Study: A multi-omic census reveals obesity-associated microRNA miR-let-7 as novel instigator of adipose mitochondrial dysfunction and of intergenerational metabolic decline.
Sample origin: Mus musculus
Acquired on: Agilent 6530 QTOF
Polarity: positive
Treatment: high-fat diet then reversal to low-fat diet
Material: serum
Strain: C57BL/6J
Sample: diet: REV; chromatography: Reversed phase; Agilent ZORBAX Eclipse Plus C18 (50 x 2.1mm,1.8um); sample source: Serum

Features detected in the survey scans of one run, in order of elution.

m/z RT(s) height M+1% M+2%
430.386 396 3.4e3 - -
136.053 396 7.4e2 - -
516.304 396 3.1e3 25 -
145.109 396 7.2e2 - -
136.049 397 8.3e2 - -
393.249 397 8.0e2 - -
332.214 397 7.7e2 - -
288.252 397 1.1e3 - -
331.223 397 9.7e2 - -
135.115 397 8.0e2 - -
209.190 398 3.8e3 - -
210.191 398 1.1e3 - -
158.153 398 9.4e2 - -
106.086 398 7.6e2 - -
443.300 398 9.1e2 - -
285.143 398 8.3e2 - -
312.364 398 8.1e2 - -
100.155 399 1.4e3 - -
217.107 399 8.0e2 - -
411.244 399 7.5e2 - -
184.984 399 7.3e2 - -
333.201 399 8.1e2 - -
332.207 399 8.1e2 - -
457.275 399 2.3e3 - -
395.257 399 1.1e3 - -
340.359 399 9.5e2 - -
147.075 399 8.1e2 - -
899.437 399 6.9e2 55 -
457.270 400 2.4e3 - -
455.313 400 8.4e2 - -
521.270 400 8.7e2 - -
393.240 400 8.2e2 - -
100.184 400 6.9e2 - -
219.137 400 9.2e2 - -
191.179 401 2.1e3 - -
544.340 401 1.7e3 - -
354.222 401 8.0e2 - -
281.247 401 7.2e2 - -
468.417 401 1.1e3 - -
542.322 402 1.6e3 - -
351.214 402 9.4e2 - -
395.254 402 9.9e2 - -
568.340 402 3.1e3 35 -
590.322 402 1.1e3 - -
135.118 402 8.7e2 - -
178.123 402 7.3e2 - -
508.268 402 7.3e2 - -
191.180 403 3.9e3 16 -
353.213 403 3.6e3 - -
297.241 403 1.9e3 20 -
145.080 403 1.4e3 - -
135.114 403 8.8e2 - -
253.216 403 9.0e2 - -
85.101 403 8.1e2 - -
503.156 403 6.8e2 - -
170.096 404 2.8e3 - -
381.261 404 2.2e3 - -
331.199 404 9.2e2 - -
100.184 404 7.5e2 - -
376.306 404 1.5e3 - -
145.114 404 9.1e2 - -
487.175 404 8.6e2 - -
205.149 404 7.3e2 - -
337.108 404 2.3e3 - -
434.336 404 9.4e2 - -
355.259 404 8.8e2 - -
397.239 404 7.9e2 - -
151.094 404 7.0e2 - -
1034.749 405 1.3e3 57 27
482.321 405 7.8e2 - -
285.205 405 1.7e3 - -
395.253 405 1.2e3 - -
223.987 405 8.5e2 - -
388.391 405 7.2e2 - -
136.052 405 6.8e2 - -
566.323 406 3.4e3 35 -
399.359 406 1.3e3 - -
64.082 406 7.3e2 - -
399.354 406 1.2e3 - -
746.441 406 1.0e3 - -
323.162 406 2.0e3 - -
121.140 406 1.7e3 - -
285.206 406 1.6e3 - -
319.219 406 7.8e2 - -
422.326 407 8.6e2 - -
997.690 407 7.9e2 - -
281.246 407 9.1e2 - -
558.297 407 1.7e3 - -
358.274 407 1.6e3 - -
610.308 407 1.5e3 - -
411.247 407 8.5e2 - -
353.338 407 7.2e2 - -
363.216 408 2.4e3 35 -
443.299 408 1.1e3 - -
351.215 408 1.0e3 - -
357.278 408 3.1e3 - -
382.440 408 2.0e3 - -
395.257 408 1.4e3 39 -
143.033 409 2.1e3 - -
386.397 409 8.7e2 - -
